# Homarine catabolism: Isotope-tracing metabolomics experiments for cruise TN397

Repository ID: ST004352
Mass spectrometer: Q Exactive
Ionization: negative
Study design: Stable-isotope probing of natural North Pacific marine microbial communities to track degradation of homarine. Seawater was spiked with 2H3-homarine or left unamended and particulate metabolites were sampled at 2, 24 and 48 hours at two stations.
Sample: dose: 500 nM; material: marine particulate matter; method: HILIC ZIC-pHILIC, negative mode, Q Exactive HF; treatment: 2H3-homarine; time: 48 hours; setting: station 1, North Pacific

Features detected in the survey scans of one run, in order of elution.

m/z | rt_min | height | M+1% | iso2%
167.0568 | 12.43 | 6.2e4 | - | -
165.0405 | 12.43 | 4.4e4 | - | -
159.0668 | 12.45 | 3.4e5 | - | -
76.9868 | 12.45 | 3.0e5 | - | -
175.0618 | 12.45 | 2.8e5 | - | -
98.0236 | 12.45 | 2.6e5 | - | -
61.0016 | 12.45 | 1.7e5 | - | -
92.0494 | 12.45 | 1.6e5 | - | -
164.0458 | 12.45 | 1.2e5 | - | -
135.0666 | 12.45 | 1.1e5 | - | -
178.0616 | 12.45 | 7.9e4 | - | -
164.0822 | 12.45 | 7.5e4 | - | -
123.0665 | 12.45 | 6.7e4 | - | -
205.0727 | 12.45 | 4.8e4 | - | -
112.0393 | 12.47 | 8.5e4 | - | -
193.0726 | 12.47 | 6.7e4 | - | -
76.0028 | 12.48 | 1.6e5 | - | -
73.0157 | 12.48 | 1.0e5 | - | -
115.0138 | 12.48 | 7.0e4 | - | -
115.0502 | 12.48 | 5.4e4 | - | -
91.0388 | 12.48 | 5.0e4 | - | -
112.0504 | 12.48 | 4.6e4 | - | -
94.0287 | 12.50 | 1.5e5 | - | -
79.0289 | 12.50 | 6.9e4 | - | -
132.0193 | 12.50 | 5.3e4 | - | -
126.0298 | 12.50 | 5.2e4 | - | -
141.0296 | 12.50 | 4.4e4 | - | -
115.0057 | 12.50 | 4.2e4 | - | -
125.0345 | 12.51 | 1.9e5 | - | -
149.0460 | 12.51 | 1.8e5 | - | -
135.0554 | 12.51 | 1.3e5 | - | -
123.0189 | 12.51 | 1.2e5 | - | -
107.0369 | 12.51 | 9.3e4 | - | -
185.0825 | 12.51 | 8.5e4 | - | -
151.0504 | 12.51 | 6.1e4 | - | -
117.0447 | 12.51 | 5.6e4 | - | -
148.1123 | 12.51 | 4.0e4 | - | -
239.1056 | 12.51 | 4.0e4 | - | -
98.0348 | 12.53 | 1.4e5 | - | -
120.0192 | 12.53 | 1.2e5 | - | -
188.0573 | 12.53 | 8.3e4 | - | -
94.0399 | 12.53 | 7.2e4 | - | -
116.0343 | 12.53 | 6.1e4 | - | -
61.0097 | 12.53 | 5.6e4 | - | -
125.0710 | 12.53 | 5.2e4 | - | -
137.0539 | 12.53 | 5.2e4 | - | -
230.1047 | 12.53 | 4.3e4 | - | -
139.0615 | 12.53 | 4.1e4 | - | -
61.0014 | 12.56 | 3.3e5 | - | -
112.9981 | 12.61 | 1.6e5 | - | -
165.0186 | 12.61 | 1.4e5 | - | -
113.0345 | 12.62 | 1.5e5 | - | -
93.0002 | 12.62 | 4.8e4 | - | -
143.1068 | 12.64 | 1.6e5 | - | -
94.9630 | 12.64 | 4.7e4 | - | -
109.0509 | 12.64 | 4.2e4 | - | -
158.0715 | 12.65 | 6.7e4 | - | -
169.0512 | 12.65 | 5.6e4 | - | -
257.9392 | 12.65 | 5.5e4 | - | -
162.0301 | 12.65 | 4.7e4 | - | -
200.0573 | 12.65 | 4.6e4 | - | -
76.9868 | 12.67 | 2.6e5 | - | -
162.0777 | 12.67 | 7.7e4 | - | -
84.0443 | 12.67 | 4.0e4 | - | -
111.0553 | 12.68 | 4.1e5 | - | -
150.0300 | 12.68 | 1.1e5 | - | -
166.0614 | 12.68 | 1.0e5 | - | -
93.0447 | 12.68 | 5.2e4 | - | -
103.0389 | 12.68 | 5.2e4 | - | -
108.0444 | 12.68 | 4.8e4 | - | -
119.0482 | 12.68 | 4.8e4 | - | -
237.0890 | 12.68 | 4.1e4 | - | -
98.9728 | 12.71 | 5.9e4 | - | -
167.0567 | 12.71 | 5.2e4 | - | -
94.9558 | 12.71 | 4.3e4 | - | -
84.0272 | 12.73 | 1.1e5 | - | -
171.0056 | 12.73 | 8.2e4 | - | -
61.0271 | 12.73 | 7.7e4 | - | -
135.0190 | 12.73 | 4.8e4 | - | -
61.2216 | 12.73 | 4.6e4 | - | -
129.0183 | 12.74 | 1.0e5 | - | -
147.0289 | 12.76 | 5.0e5 | - | -
61.0013 | 12.76 | 3.8e5 | - | -
152.0457 | 12.76 | 1.2e5 | - | -
129.0296 | 12.76 | 7.8e4 | - | -
99.0076 | 12.76 | 5.6e4 | - | -
119.0352 | 12.76 | 5.1e4 | - | -
196.0623 | 12.76 | 5.0e4 | - | -
146.0238 | 12.76 | 4.0e4 | - | -
141.0295 | 12.78 | 4.7e4 | - | -
80.0106 | 12.78 | 4.3e4 | - | -
135.0383 | 12.78 | 3.9e4 | - | -
82.0286 | 12.79 | 5.5e5 | - | -
122.0349 | 12.79 | 5.4e5 | - | -
131.0353 | 12.79 | 5.0e5 | - | -
133.0509 | 12.79 | 4.2e5 | - | -
86.0235 | 12.79 | 4.0e5 | - | -
66.0085 | 12.79 | 3.8e5 | - | -
157.0512 | 12.79 | 3.5e5 | - | -
124.0506 | 12.79 | 3.5e5 | - | -
76.0028 | 12.79 | 1.7e5 | - | -
160.0508 | 12.79 | 1.7e5 | - | -
202.0730 | 12.79 | 1.6e5 | - | -
198.0781 | 12.79 | 1.6e5 | - | -
172.0621 | 12.79 | 1.5e5 | - | -
173.0461 | 12.79 | 1.4e5 | - | -
135.0302 | 12.79 | 1.2e5 | - | -
61.0359 | 12.79 | 1.0e5 | - | -
216.0889 | 12.79 | 9.9e4 | - | -
201.0776 | 12.79 | 8.0e4 | - | -
174.0665 | 12.79 | 7.8e4 | - | -
204.0885 | 12.79 | 6.5e4 | - | -
68.0242 | 12.79 | 5.9e4 | - | -
96.0192 | 12.79 | 4.9e4 | - | -
118.0036 | 12.79 | 4.9e4 | - | -
169.0511 | 12.79 | 4.0e4 | - | -
155.0353 | 12.81 | 6.1e4 | - | -
78.9656 | 12.81 | 4.6e4 | - | -
97.0031 | 12.81 | 4.1e4 | - | -
114.0549 | 12.81 | 4.1e4 | - | -
143.0353 | 12.81 | 4.0e4 | - | -
61.0052 | 12.82 | 6.0e4 | - | -
97.0396 | 12.85 | 3.1e5 | - | -
65.9973 | 12.85 | 2.9e5 | - | -
96.0079 | 12.85 | 1.3e5 | - | -
94.0035 | 12.85 | 9.8e4 | - | -
110.0236 | 12.85 | 8.5e4 | - | -
93.0276 | 12.85 | 4.7e4 | - | -
111.0189 | 12.87 | 1.9e5 | - | -
93.0195 | 12.87 | 3.9e4 | - | -
115.0025 | 12.88 | 4.3e4 | - | -
171.1382 | 12.88 | 4.2e4 | - | -
138.0663 | 12.90 | 1.8e5 | - | -
214.0802 | 12.90 | 8.7e4 | - | -
145.0133 | 12.92 | 1.5e5 | - | -
61.0018 | 12.92 | 1.4e5 | - | -
101.0233 | 12.95 | 1.5e5 | - | -
276.9886 | 12.96 | 1.6e5 | - | -
134.9809 | 12.98 | 1.2e5 | - | -
61.0271 | 12.98 | 8.2e4 | - | -
154.0613 | 12.98 | 6.9e4 | - | -
193.0726 | 12.98 | 5.7e4 | - | -
176.0822 | 12.98 | 5.3e4 | - | -
151.0391 | 12.98 | 4.8e4 | - | -
80.0242 | 12.98 | 3.9e4 | - | -
155.0354 | 12.99 | 5.6e4 | - | -
99.0440 | 12.99 | 4.3e4 | - | -
341.1090 | 13.01 | 1.7e5 | - | -
93.0002 | 13.01 | 4.7e4 | - | -
215.0094 | 13.01 | 4.1e4 | - | -
177.0398 | 13.04 | 4.0e5 | - | -
159.0292 | 13.05 | 9.0e4 | - | -
256.9464 | 13.09 | 4.3e4 | - | -
179.0567 | 13.10 | 6.5e4 | - | -
169.0512 | 13.10 | 5.9e4 | - | -
93.0195 | 13.10 | 4.0e4 | - | -
176.0823 | 13.12 | 4.8e4 | - | -
61.0430 | 13.13 | 5.6e4 | - | -
61.0270 | 13.16 | 1.0e5 | - | -
191.0932 | 13.16 | 7.9e4 | - | -
94.0399 | 13.16 | 6.5e4 | - | -
205.0726 | 13.16 | 5.6e4 | - | -
176.0571 | 13.16 | 4.8e4 | - | -
122.0349 | 13.18 | 4.5e5 | - | -
150.0664 | 13.18 | 3.4e5 | - | -
134.0714 | 13.18 | 1.6e5 | - | -
137.0347 | 13.18 | 1.5e5 | - | -
178.0615 | 13.18 | 6.8e4 | - | -
151.0616 | 13.18 | 6.7e4 | - | -
148.0620 | 13.18 | 4.9e4 | - | -
196.0624 | 13.18 | 4.7e4 | - | -
68.0242 | 13.18 | 4.6e4 | - | -
200.0573 | 13.18 | 4.3e4 | - | -
117.0198 | 13.19 | 7.5e4 | - | -
210.0782 | 13.19 | 6.7e4 | - | -
115.0502 | 13.19 | 5.7e4 | - | -
98.9728 | 13.19 | 4.3e4 | - | -
121.0590 | 13.19 | 3.9e4 | - | -
76.9868 | 13.21 | 2.6e5 | - | -
61.0039 | 13.21 | 7.3e4 | - | -
167.0568 | 13.21 | 4.0e4 | - | -
93.0276 | 13.22 | 4.7e4 | - | -
215.0094 | 13.22 | 4.2e4 | - | -
171.1383 | 13.24 | 4.0e4 | - | -
119.0352 | 13.25 | 4.4e4 | - | -
181.0135 | 13.25 | 4.1e4 | - | -
61.0010 | 13.27 | 4.5e5 | - | -
180.9575 | 13.29 | 4.0e4 | - | -
122.0348 | 13.30 | 3.7e5 | - | -
121.0285 | 13.30 | 3.3e5 | - | -
89.0232 | 13.30 | 2.3e5 | - | -
61.0359 | 13.32 | 1.0e5 | - | -
113.0232 | 13.32 | 5.6e4 | - | -
178.0615 | 13.32 | 5.5e4 | - | -
80.0106 | 13.32 | 4.4e4 | - | -
135.9699 | 13.32 | 4.0e4 | - | -
98.9728 | 13.38 | 4.4e4 | - | -
204.0885 | 13.38 | 4.1e4 | - | -
115.0026 | 13.39 | 1.4e5 | - | -
115.0291 | 13.42 | 6.5e4 | - | -
